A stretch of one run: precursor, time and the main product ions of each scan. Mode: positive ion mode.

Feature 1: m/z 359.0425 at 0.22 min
peak_mz	relative abundance
96.9208	44
98.9187	12
104.9945	10
120.0041	9
132.9630	5
134.0612	6
146.0185	8
184.0902	5
199.9878	8
220.9308	9
232.9014	7
255.0318	7
269.0487	38
287.0543	8
294.8874	7
302.9408	7
313.9306	6
359.0433	100

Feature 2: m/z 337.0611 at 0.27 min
peak_mz	relative abundance
132.0013	3
138.0517	3
160.0341	2
162.0501	2
174.0093	2
191.0765	2
203.0726	3
204.0246	11
217.0545	2
219.0246	3
221.0490	1
221.0813	2
233.0546	1
247.0647	2
279.0528	5
280.0581	2
301.0824	1
337.0620	100

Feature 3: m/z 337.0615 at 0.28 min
peak_mz	relative abundance
132.0016	3
133.0032	1
138.0521	2
162.0521	2
164.0351	1
172.8757	1
178.0080	2
203.0761	5
204.0249	12
233.0473	2
235.0729	2
247.0600	3
265.0760	1
279.0549	8
280.0591	4
293.0685	2
309.0589	2
337.0618	100

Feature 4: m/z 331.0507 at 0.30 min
peak_mz	relative abundance
96.9063	4
134.9889	3
160.0286	4
174.0521	5
181.0650	3
183.0430	3
193.0548	6
199.0774	5
209.0416	3
212.9994	3
225.0620	8
243.0648	6
257.0431	3
261.0774	6
269.0396	6
287.0564	17
305.0696	23
331.0521	100

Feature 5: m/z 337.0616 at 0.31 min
peak_mz	relative abundance
132.0017	2
138.0515	4
146.0146	1
159.0172	1
175.0491	1
178.0105	2
182.0412	1
203.0740	3
204.0247	10
205.0507	1
217.0585	2
221.0482	1
222.0489	1
233.0515	2
247.0644	4
279.0566	12
293.0686	1
337.0624	100

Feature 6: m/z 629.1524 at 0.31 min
peak_mz	relative abundance
204.0234	3
315.0791	11
316.0842	2
337.0610	100
338.0635	11
339.0637	2
629.1490	5

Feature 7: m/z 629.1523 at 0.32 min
peak_mz	relative abundance
204.0235	4
315.0806	8
337.0624	100
338.0675	14
339.0641	2
629.1523	11

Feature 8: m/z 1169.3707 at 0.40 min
peak_mz	relative abundance
160.0598	3
293.0976	100
294.0989	12
295.1035	2
585.1882	17
586.1940	5
877.2825	4

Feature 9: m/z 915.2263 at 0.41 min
peak_mz	relative abundance
243.0626	3
287.0561	6
293.0962	4
305.0637	3
315.0762	5
331.0504	91
332.0511	11
333.0529	5
337.0608	9
349.0563	6
623.1368	100
624.1396	23
625.1324	6
629.1593	6
645.1099	2

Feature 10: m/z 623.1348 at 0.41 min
peak_mz	relative abundance
269.9351	11
274.9319	5
287.0552	11
305.0626	10
331.0465	100
331.9530	7
332.0507	10
333.0490	6
333.9480	5
349.0536	12
393.9721	13
413.9778	6
455.9812	5
475.9918	9
477.9873	13
540.0042	44
558.0157	10
623.1331	27

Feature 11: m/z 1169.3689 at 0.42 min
peak_mz	relative abundance
160.0594	3
293.0977	100
294.1013	11
295.1029	2
585.1880	15
586.1934	4
877.2749	3

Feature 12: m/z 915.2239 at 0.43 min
peak_mz	relative abundance
225.0528	2
287.0511	4
293.0960	4
315.0789	6
331.0489	80
332.0502	10
333.0488	6
337.0605	4
349.0543	5
623.1359	100
624.1418	22
625.1367	5

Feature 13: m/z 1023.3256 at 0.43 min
peak_mz	relative abundance
160.0589	7
293.0975	100
294.1000	10
585.1928	11
586.1953	3

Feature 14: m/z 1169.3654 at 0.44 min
peak_mz	relative abundance
293.0976	100
294.1013	12
585.1888	20
586.1913	5
877.2776	5
878.2819	2

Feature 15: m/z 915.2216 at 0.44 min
peak_mz	relative abundance
287.0546	4
293.1033	3
331.0490	77
332.0489	9
333.0629	3
337.0622	9
349.0518	6
623.0559	3
623.1349	100
624.1398	22
625.1454	11
629.1503	6
645.1032	2

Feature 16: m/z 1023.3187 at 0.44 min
peak_mz	relative abundance
132.0647	2
160.0606	4
293.0972	100
294.1015	17
315.0773	2
585.1861	10
586.1844	2

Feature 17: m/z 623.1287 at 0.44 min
peak_mz	relative abundance
269.0424	5
287.0543	15
289.9420	7
331.0465	100
331.9553	6
332.0491	10
349.0591	14
393.9714	7
413.9797	9
415.9683	8
455.9854	11
475.9952	12
477.9875	19
540.0046	37
558.0128	13

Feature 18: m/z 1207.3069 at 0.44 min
peak_mz	relative abundance
293.0979	19
315.0798	25
316.0802	7
331.0546	21
332.0573	5
337.0605	4
585.1918	2
607.1593	2
623.0619	3
623.1370	100
624.1380	27
625.1359	6
629.1520	24
630.1492	8
915.2333	26
916.2327	9
917.2278	5
952.1612	4

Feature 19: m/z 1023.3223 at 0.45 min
peak_mz	relative abundance
132.0678	2
160.0576	5
293.0984	100
294.1007	11
585.1927	15
586.1875	4
877.2808	3

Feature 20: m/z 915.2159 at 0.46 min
peak_mz	relative abundance
269.0413	4
287.0548	7
288.0605	2
293.1012	5
305.0679	2
315.0784	5
331.0465	74
332.0563	8
333.0502	5
337.0617	3
349.0531	8
623.1358	100
624.1381	25
625.1367	8
627.1345	6
661.0832	3

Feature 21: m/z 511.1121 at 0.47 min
peak_mz	relative abundance
163.0514	8
197.0645	5
207.0422	13
225.0520	15
243.0731	11
287.0540	43
305.0641	21
330.9229	10
331.0469	100
332.0449	14
335.0396	11
346.0015	8
349.0542	50
373.0515	5
441.7024	8

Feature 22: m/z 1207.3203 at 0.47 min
peak_mz	relative abundance
287.0526	3
293.0965	31
294.0967	3
315.0772	24
331.0479	43
337.0647	11
585.1761	3
607.1805	3
623.1360	100
624.1378	23
625.1374	8
629.0753	3
629.1515	23
661.0878	5
915.2236	17
916.2514	7
921.2429	5
953.1569	5

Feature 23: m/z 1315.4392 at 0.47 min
peak_mz	relative abundance
293.0985	100
294.1004	12
295.0974	5
315.0771	7
585.1893	32
586.1868	10
587.2006	3
877.2796	10
878.2869	5
1169.3699	2

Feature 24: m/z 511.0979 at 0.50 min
peak_mz	relative abundance
160.0663	6
163.0512	8
184.0486	6
225.0526	19
243.0603	6
245.0728	5
251.0274	7
270.0529	6
287.0554	18
288.0662	8
289.0558	5
293.0908	6
305.0619	9
331.0434	100
332.0457	16
349.0555	48
351.0598	6
463.1758	6

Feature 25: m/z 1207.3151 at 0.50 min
peak_mz	relative abundance
293.0977	25
294.1034	6
315.0773	12
316.0882	6
331.0490	23
332.0527	4
333.0500	3
337.0632	5
623.1371	100
624.1434	21
625.1392	6
626.1335	3
629.1509	15
630.1592	2
915.2228	16
916.2357	10
921.2283	2
959.1730	3

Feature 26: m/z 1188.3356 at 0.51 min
peak_mz	relative abundance
293.0985	45
294.1022	2
295.1034	2
315.0792	100
316.0813	7
331.0553	2
332.0432	2
585.1877	4
607.1707	25
608.1635	4
623.1338	18
629.1503	3
899.2609	8
915.2329	7

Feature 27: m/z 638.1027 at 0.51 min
peak_mz	relative abundance
132.0639	14
160.0601	23
217.0212	8
229.0103	7
261.0551	13
291.0698	6
293.0971	100
293.9807	8
294.1010	44
346.0285	9
349.0093	10
349.1855	4
350.0214	8
536.9081	6

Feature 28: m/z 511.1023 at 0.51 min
peak_mz	relative abundance
125.1059	4
179.0533	4
181.0633	9
207.0446	4
225.0565	4
245.0407	9
251.0328	4
269.0420	4
273.0163	4
287.0515	18
305.0717	7
306.0672	4
315.0780	4
331.0432	100
333.0302	4
349.0546	15
350.0599	9
408.9066	3

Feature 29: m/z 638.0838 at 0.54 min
peak_mz	relative abundance
121.9499	5
132.0621	16
160.0598	28
293.0269	3
293.0610	6
293.0985	100
294.1020	39
305.0215	10
346.0258	4
349.0349	8

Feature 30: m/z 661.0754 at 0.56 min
peak_mz	relative abundance
245.0410	9
271.1052	12
278.9986	7
281.0057	10
293.0922	10
299.0302	7
314.9196	10
315.0799	100
316.0796	8
326.9762	9
367.1571	10
368.9930	9
499.0700	6
622.0504	6
661.0825	56

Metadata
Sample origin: Homo sapiens
Instrument: maXis
Title: DrugMetabolism
